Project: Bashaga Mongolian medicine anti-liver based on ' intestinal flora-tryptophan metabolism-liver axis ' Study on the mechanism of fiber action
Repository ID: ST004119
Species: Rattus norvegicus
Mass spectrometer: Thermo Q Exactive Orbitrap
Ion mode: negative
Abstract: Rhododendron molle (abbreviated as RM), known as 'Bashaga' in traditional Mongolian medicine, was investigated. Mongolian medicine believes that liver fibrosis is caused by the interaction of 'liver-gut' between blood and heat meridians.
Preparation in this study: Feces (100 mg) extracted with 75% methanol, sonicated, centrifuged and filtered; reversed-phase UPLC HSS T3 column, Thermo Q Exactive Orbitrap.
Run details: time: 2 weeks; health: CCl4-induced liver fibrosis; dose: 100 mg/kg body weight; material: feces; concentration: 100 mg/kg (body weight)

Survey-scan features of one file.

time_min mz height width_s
5.32 229.180 6.6e4 17
5.32 337.238 5.5e4 24
5.32 479.264 5.2e4 15
5.36 583.289 3.0e5 13
5.36 600.279 1.8e5 9
5.36 443.280 1.4e5 33
5.36 553.374 1.4e5 80
5.36 656.329 1.4e5 17
5.36 651.410 1.4e5 9
5.36 648.183 1.2e5 9
5.36 661.230 9.9e4 9
5.36 292.622 9.4e4 13
5.36 315.127 8.4e4 30
5.36 615.314 8.0e4 15
5.36 189.853 3.1e4 11
5.39 207.102 5.1e5 11
5.39 640.233 4.5e5 9
5.39 667.253 4.4e5 9
5.39 498.289 4.3e5 11
5.39 357.174 4.0e5 13
5.39 586.299 2.8e5 17
5.39 251.092 2.4e5 9
5.39 521.258 2.3e5 11
5.39 439.252 2.2e5 9
5.39 285.126 2.1e5 11
5.39 633.272 1.9e5 11
5.39 613.214 1.9e5 11
5.39 647.251 1.9e5 11
5.39 179.107 1.7e5 11
5.39 570.314 1.7e5 24
5.39 243.160 1.6e5 15
5.39 255.160 1.4e5 15
5.39 681.231 1.3e5 9
5.39 650.261 1.2e5 15
5.39 570.364 1.0e5 19
5.39 631.279 6.6e4 24
5.39 325.165 6.1e4 26
5.39 336.858 5.9e4 13
5.43 317.066 1.8e5 9
5.43 483.297 1.5e5 13
5.43 383.222 1.1e5 11
5.43 216.012 8.1e4 48
5.43 188.860 7.1e4 11
5.46 457.296 5.0e5 13
5.46 174.955 4.7e5 186
5.46 377.233 2.0e5 41
5.46 402.312 1.1e5 9
5.46 555.389 7.3e4 24
5.46 520.291 7.2e4 34
5.46 104.927 6.7e4 35
5.46 549.342 5.7e4 22
5.46 144.942 5.4e4 24
5.46 517.281 5.2e4 35
5.50 331.249 1.5e5 11
5.50 572.343 1.5e5 34
5.50 468.260 1.4e5 17
5.50 163.928 1.4e5 39
5.50 526.302 1.3e5 15
5.50 129.974 1.3e5 23
5.50 373.168 1.2e5 17
5.50 549.252 1.2e5 11
5.50 415.249 1.0e5 11
5.50 572.379 8.8e4 19
5.50 586.321 8.5e4 15
5.50 393.265 8.0e4 11
5.50 180.898 7.8e4 13
5.50 586.359 7.6e4 15
5.50 467.301 6.6e4 13
5.50 603.321 6.1e4 17
5.50 525.379 6.0e4 30
5.50 395.208 5.1e4 15
5.50 556.354 4.9e4 13
5.53 349.202 3.6e5 11
5.53 580.197 3.5e5 26
5.53 401.200 2.4e5 21
5.53 405.195 2.3e5 11
5.53 477.358 1.9e5 11
5.53 197.889 1.8e5 11
5.53 446.299 1.7e5 19
5.53 547.273 1.5e5 9
5.53 383.208 1.3e5 9
5.53 259.191 1.2e5 9
5.53 433.223 1.2e5 15
5.53 519.154 1.0e5 17
5.53 136.908 9.8e4 19
5.53 392.182 8.9e4 13
5.53 450.294 8.9e4 11
5.53 249.996 7.3e4 9
5.53 582.211 6.9e4 17
5.53 541.211 6.3e4 9
5.53 558.366 6.0e4 15
5.53 355.248 5.6e4 22
5.53 123.901 5.2e4 11
5.53 573.195 5.2e4 9
5.57 659.318 3.6e5 9
5.57 544.176 2.8e5 11
5.57 533.348 2.2e5 9
5.57 191.945 1.8e5 125
5.57 469.296 1.7e5 11
5.57 552.127 1.7e5 32
5.57 554.123 1.5e5 34
5.57 529.319 1.1e5 19
5.57 587.303 8.5e4 15
5.57 568.349 7.2e4 11
5.57 199.886 5.5e4 11
5.61 419.243 2.1e5 13
5.64 511.327 3.1e5 34
5.64 339.199 2.8e5 8
5.64 483.332 1.8e5 17
5.64 555.208 1.7e5 17
5.64 507.368 1.7e5 11
5.64 439.180 1.5e5 26
5.64 231.931 1.5e5 11
5.64 543.299 1.4e5 13
5.64 493.263 7.5e4 19
5.64 511.308 6.5e4 17
5.64 441.195 5.0e4 36
5.68 491.338 5.2e5 43
5.68 517.316 5.1e5 13
5.68 479.337 4.9e5 11
5.68 410.231 4.8e5 13
5.68 594.307 4.7e5 8
5.68 521.241 4.7e5 11
5.68 527.261 4.6e5 8
5.68 873.545 4.4e5 8
5.68 475.247 4.3e5 8
5.68 160.024 4.0e5 8
5.68 523.272 4.0e5 11
5.68 865.618 4.0e5 8
5.68 951.487 3.8e5 11
5.68 427.261 3.8e5 6
5.68 135.970 3.6e5 34
5.68 483.273 3.5e5 11
5.68 513.288 3.4e5 11
5.68 557.368 3.4e5 8
5.68 527.186 3.3e5 21
5.68 578.218 3.1e5 11
5.68 523.364 3.1e5 8
5.68 529.283 3.0e5 13
5.68 375.184 3.0e5 15
5.68 481.317 2.9e5 11
5.68 525.288 2.9e5 17
5.68 585.309 2.9e5 11
5.68 495.369 2.8e5 8
5.68 465.285 2.7e5 11
5.68 509.348 2.7e5 87
5.68 581.277 2.7e5 15
5.68 377.269 2.7e5 8
5.68 605.202 2.7e5 23
5.68 571.329 2.6e5 11
5.68 841.618 2.5e5 11
5.68 719.412 2.2e5 15
5.68 401.088 2.1e5 11
5.68 587.325 1.7e5 28
5.68 103.332 1.6e5 11
5.68 527.304 1.5e5 32
5.68 525.252 1.4e5 15
5.68 462.330 1.4e5 11
5.68 924.502 1.4e5 11
5.68 505.265 1.3e5 19
5.68 557.314 1.2e5 11
5.68 397.259 1.1e5 23
5.68 481.294 1.1e5 19
5.68 509.257 9.8e4 13
5.68 383.243 9.4e4 30
5.68 455.280 8.9e4 13
5.68 511.363 7.4e4 34
5.68 371.149 7.1e4 8
5.71 721.428 5.1e5 19
5.71 549.103 4.0e5 8
5.71 423.184 3.6e5 11
5.71 505.353 3.5e5 17
5.71 535.219 3.5e5 11
5.71 417.195 2.7e5 8
5.71 541.283 2.4e5 11
5.71 531.296 2.3e5 11
5.71 511.273 2.1e5 11
5.71 409.172 2.0e5 13
5.71 655.442 2.0e5 11
5.71 423.275 1.8e5 36
5.71 657.457 1.1e5 26
5.71 447.275 1.1e5 13
5.71 311.150 9.5e4 11
5.71 583.384 9.0e4 21
5.75 554.204 4.8e5 21
5.75 476.263 4.2e5 13
5.75 900.491 1.7e5 19
5.75 529.183 1.7e5 13
5.75 371.949 1.6e5 6
5.75 470.276 1.6e5 23
5.75 535.363 1.5e5 47
5.75 471.276 1.2e5 39
5.75 544.250 1.1e5 17
5.75 285.207 1.0e5 23
5.78 469.328 5.2e5 9
5.78 393.195 4.1e5 17
5.78 449.291 3.0e5 13
5.78 535.273 2.3e5 17
5.82 712.264 2.9e5 9
5.82 556.288 2.5e5 9
